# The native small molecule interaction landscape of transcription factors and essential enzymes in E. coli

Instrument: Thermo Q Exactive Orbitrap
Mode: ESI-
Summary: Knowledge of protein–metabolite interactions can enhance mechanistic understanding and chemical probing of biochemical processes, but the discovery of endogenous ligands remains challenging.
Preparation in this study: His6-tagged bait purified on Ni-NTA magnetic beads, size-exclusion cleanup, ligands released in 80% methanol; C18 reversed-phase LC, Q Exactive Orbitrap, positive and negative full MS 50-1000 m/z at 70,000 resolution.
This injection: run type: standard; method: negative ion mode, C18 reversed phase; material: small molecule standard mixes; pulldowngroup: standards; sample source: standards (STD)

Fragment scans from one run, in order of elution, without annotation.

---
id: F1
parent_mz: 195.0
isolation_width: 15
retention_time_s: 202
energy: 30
mz: [75.0,91.0,105.0,147.0,148.0,149.0,150.9,154.9,159.0,163.0,164.9,168.9,169.0,172.0,173.0,177.0,178.9,179.0,181.0,183.0,189.1,190.1]
intensity: [5,8,9,100,10,10,14,7,20,9,16,27,24,8,40,6,16,11,6,8,44,5]

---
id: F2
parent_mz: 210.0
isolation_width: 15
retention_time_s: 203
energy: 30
mz: [75.0,91.0,105.0,119.0,135.0,144.0,149.0,151.0,153.0,163.0,163.0,164.9,177.0,179.0,181.0,182.0,183.0,192.9,194.9,196.9,204.0,209.0]
intensity: [4,6,11,8,10,13,5,5,17,9,6,16,12,17,100,20,21,7,6,14,14,6]

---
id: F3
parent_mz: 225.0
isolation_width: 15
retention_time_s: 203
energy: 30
mz: [75.0,103.0,105.0,119.0,133.0,147.0,164.9,168.9,177.0,178.9,179.0,191.0,192.9,195.0,196.9,197.9,198.9,205.0,210.9,224.9]
intensity: [4,6,8,10,6,5,10,5,14,31,11,4,14,5,100,6,5,7,5,12]

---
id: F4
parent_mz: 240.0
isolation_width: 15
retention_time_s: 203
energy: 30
mz: [75.0,89.0,103.0,105.0,119.0,131.0,133.0,147.0,164.9,177.0,179.0,191.0,192.9,194.9,196.9,205.0,206.9,210.9,211.0,219.0,220.9,236.0]
intensity: [27,24,60,28,63,31,54,51,29,54,36,30,87,21,100,87,42,38,47,48,35,22]

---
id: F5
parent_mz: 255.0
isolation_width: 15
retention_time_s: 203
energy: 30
mz: [103.0,105.0,119.0,131.0,133.0,147.0,161.0,164.9,175.0,179.0,192.9,205.0,206.9,208.9,210.9,220.9,224.9,232.9,234.9,238.9,248.9,255.2]
intensity: [35,12,59,31,44,100,12,16,31,10,38,18,20,8,24,60,11,35,10,8,20,11]

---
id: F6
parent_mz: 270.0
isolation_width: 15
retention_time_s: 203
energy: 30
mz: [107.0,119.0,121.0,127.1,131.0,133.0,134.0,147.0,147.0,161.0,175.0,192.9,206.9,220.9,222.9,233.2,234.9,248.9]
intensity: [5,32,39,53,5,20,89,100,12,9,42,14,4,22,4,6,6,24]

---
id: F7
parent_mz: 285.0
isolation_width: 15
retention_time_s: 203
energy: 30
mz: [69.0,119.0,121.0,131.0,133.0,134.0,135.0,147.0,159.0,161.0,175.0,192.9,208.9,220.9,222.9,236.9,248.9,250.9,253.0,276.9,280.9,282.9]
intensity: [9,22,10,23,24,7,7,100,13,12,52,6,8,14,6,10,9,7,7,9,10,7]

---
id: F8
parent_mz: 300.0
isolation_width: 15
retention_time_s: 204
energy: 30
mz: [119.0,121.0,147.0,149.0,175.0,220.9,221.2,222.9,236.9,250.9,278.9,279.1,295.1]
intensity: [18,9,100,11,63,7,6,5,6,10,11,5,6]

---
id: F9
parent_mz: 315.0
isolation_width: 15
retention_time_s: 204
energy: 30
mz: [72.0,91.1,135.0,147.0,147.0,148.0,151.5,164.1,168.1,169.1,180.1,195.0,236.9,254.9,262.9,264.9,269.1,278.9,280.9,294.9,306.9,310.9]
intensity: [8,45,9,9,100,9,7,85,98,10,14,7,19,7,9,8,7,17,7,10,10,9]

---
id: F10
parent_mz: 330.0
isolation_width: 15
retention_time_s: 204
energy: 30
mz: [69.0,117.0,138.0,151.0,153.1,161.0,162.0,167.0,236.9,250.9,266.9,271.0,278.9,280.9,294.9,298.9,306.9,308.9,322.9,326.9,327.1,327.3]
intensity: [48,15,5,5,10,100,11,31,5,5,9,8,13,8,9,8,11,6,12,11,5,5]

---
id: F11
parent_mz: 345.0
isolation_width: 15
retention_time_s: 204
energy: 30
mz: [91.8,147.0,151.0,181.0,183.0,184.0,192.9,220.9,250.9,266.9,278.9,294.9,298.9,306.9,308.9,322.9,326.9,334.9,341.1,341.2,342.2,344.9]
intensity: [13,21,12,11,81,14,11,19,17,23,19,18,16,28,11,23,14,16,24,100,17,14]

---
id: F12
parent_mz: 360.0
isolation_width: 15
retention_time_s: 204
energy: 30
mz: [119.0,147.0,151.0,183.0,196.9,206.9,236.9,266.9,271.0,278.9,280.9,282.9,294.9,298.9,306.9,310.9,322.9,326.9,334.9,350.9,354.9,355.2]
intensity: [27,59,56,74,41,33,26,46,42,63,33,32,44,29,60,27,62,49,55,35,66,100]

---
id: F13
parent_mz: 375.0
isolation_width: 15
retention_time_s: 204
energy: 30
mz: [69.0,91.8,119.0,147.0,175.0,194.9,205.0,217.0,217.1,219.0,219.0,220.9,222.9,238.9,266.9,278.9,294.9,306.9,322.9,334.9,344.9,350.9]
intensity: [30,40,35,100,38,26,25,29,42,29,28,34,38,28,70,51,89,58,87,28,32,57]

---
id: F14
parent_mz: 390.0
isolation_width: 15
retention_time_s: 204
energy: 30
mz: [69.0,103.0,119.0,131.0,133.0,147.0,175.0,205.0,220.9,231.1,232.9,248.9,260.9,266.9,294.9,310.9,322.9,350.9,354.9,372.1,378.9,382.9]
intensity: [19,23,43,42,39,100,81,21,24,35,49,22,21,23,51,31,21,37,18,25,24,31]

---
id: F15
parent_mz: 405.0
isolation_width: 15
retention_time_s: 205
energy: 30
mz: [69.0,87.0,97.1,119.0,121.0,147.0,161.0,175.0,189.7,192.9,220.9,229.1,248.9,259.1,276.9,294.9,310.9,350.9,378.9,382.9,394.9,400.1]
intensity: [6,7,10,24,7,100,7,46,6,6,25,11,15,23,14,10,9,8,6,11,7,19]

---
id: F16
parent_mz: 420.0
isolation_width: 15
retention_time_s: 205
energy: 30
mz: [69.0,74.8,87.0,91.8,119.0,126.9,131.1,147.0,149.0,175.0,219.9,241.4,244.4,248.9,297.0,298.8,304.9,324.9,356.9,366.9,386.9,405.7]
intensity: [13,11,17,26,16,13,12,100,31,79,12,14,12,18,23,12,13,14,15,18,15,12]

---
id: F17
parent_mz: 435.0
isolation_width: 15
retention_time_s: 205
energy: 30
mz: [57.7,58.2,76.2,87.0,96.4,96.8,126.9,137.0,138.8,147.0,169.9,175.0,181.0,212.4,216.9,354.9,368.9,369.4,382.9,384.2,410.9,422.3]
intensity: [13,15,13,14,13,13,26,28,15,100,15,97,29,14,15,24,17,15,16,25,27,17]

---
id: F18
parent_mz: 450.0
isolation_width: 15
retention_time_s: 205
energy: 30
mz: [50.1,53.1,66.8,69.0,126.9,147.5,196.9,226.9,310.9,400.1,401.1]
intensity: [24,25,26,48,100,27,36,37,39,63,41]

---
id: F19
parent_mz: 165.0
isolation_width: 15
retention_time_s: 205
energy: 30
mz: [69.0,105.0,119.0,133.0,147.0]
intensity: [100,4,10,11,5]

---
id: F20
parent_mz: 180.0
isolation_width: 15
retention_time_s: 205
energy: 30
mz: [119.0,147.0,150.9,154.9,159.1,168.9,169.0,175.0,177.1,178.1,178.9]
intensity: [58,100,9,30,9,13,9,6,47,6,6]

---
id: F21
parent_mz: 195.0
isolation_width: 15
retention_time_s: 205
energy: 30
mz: [105.0,147.0,148.0,149.0,150.9,154.9,159.0,164.9,168.9,169.0,172.0,173.0,174.1,178.9,179.0,183.0,189.1,190.1]
intensity: [4,100,8,6,9,4,24,9,12,16,8,46,6,11,4,4,51,6]

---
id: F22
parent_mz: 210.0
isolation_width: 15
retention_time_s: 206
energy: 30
mz: [75.0,91.0,105.0,119.0,135.0,144.0,149.0,151.0,153.0,163.0,163.0,164.9,177.0,179.0,181.0,182.0,183.0,192.9,194.9,196.9,204.0,209.0]
intensity: [6,5,9,9,8,12,5,5,19,11,5,14,12,17,100,18,18,7,6,12,12,6]

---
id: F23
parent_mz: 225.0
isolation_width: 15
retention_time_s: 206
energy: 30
mz: [103.0,105.0,119.0,133.0,164.9,168.9,177.0,178.9,179.0,181.0,191.0,192.9,195.0,196.9,197.9,198.9,205.0,210.9,224.9]
intensity: [5,7,9,6,9,7,14,27,10,5,4,11,5,100,6,4,8,5,9]

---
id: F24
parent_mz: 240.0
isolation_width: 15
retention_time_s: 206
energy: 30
mz: [75.0,89.0,103.0,105.0,119.0,131.0,133.0,147.0,164.9,177.0,178.9,179.0,191.0,192.9,194.9,196.9,205.0,206.9,210.9,211.0,219.0,220.9]
intensity: [29,21,65,35,74,35,66,50,30,61,24,40,35,88,20,100,86,49,41,52,53,33]

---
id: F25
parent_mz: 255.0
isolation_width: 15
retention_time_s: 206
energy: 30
mz: [103.0,105.0,119.0,131.0,133.0,147.0,161.0,164.9,175.0,177.0,179.0,192.9,205.0,206.9,210.9,220.9,224.9,232.9,234.9,238.9,248.9,255.2]
intensity: [33,13,62,29,43,100,12,11,31,7,11,36,18,22,23,60,9,36,7,10,19,11]

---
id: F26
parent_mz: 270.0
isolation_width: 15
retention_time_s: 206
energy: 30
mz: [103.0,105.0,107.0,119.0,119.0,121.0,127.1,131.0,133.0,134.0,147.0,147.0,151.0,161.0,175.0,192.9,206.9,208.9,220.9,233.2,234.9,248.9]
intensity: [4,5,5,34,4,37,46,6,25,85,100,12,5,11,35,18,6,5,25,7,4,23]

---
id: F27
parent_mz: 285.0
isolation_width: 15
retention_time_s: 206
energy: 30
mz: [69.0,103.0,119.0,121.0,131.0,133.0,134.0,147.0,159.0,161.0,175.0,208.9,220.9,222.9,236.9,248.9,250.9,252.9,276.9,278.1,280.9,282.9]
intensity: [6,6,28,8,23,28,7,100,8,12,58,5,15,7,9,9,8,6,9,6,9,6]

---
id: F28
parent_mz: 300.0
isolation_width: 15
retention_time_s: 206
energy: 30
mz: [119.0,121.0,147.0,149.0,175.0,220.9,221.2,250.9,266.9,278.9,279.1,295.1]
intensity: [18,7,100,7,67,7,6,9,4,15,4,9]

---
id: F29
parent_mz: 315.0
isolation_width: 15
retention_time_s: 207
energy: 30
mz: [72.0,91.1,147.0,147.0,148.0,164.1,165.1,168.1,169.1,180.1,183.0,220.9,236.9,250.9,264.9,266.9,278.9,294.9,298.9,306.9,310.9,313.1]
intensity: [8,67,11,88,9,88,13,100,8,20,10,8,25,10,9,10,19,12,9,12,9,8]

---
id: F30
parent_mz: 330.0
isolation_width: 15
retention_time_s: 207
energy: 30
mz: [69.0,117.0,138.0,147.0,153.1,161.0,162.0,167.0,183.0,238.9,250.9,266.9,271.0,278.9,280.9,294.9,298.9,300.0,306.9,308.9,322.9,326.9]
intensity: [40,19,6,7,8,100,6,19,7,5,8,11,9,14,11,13,15,7,13,7,13,9]
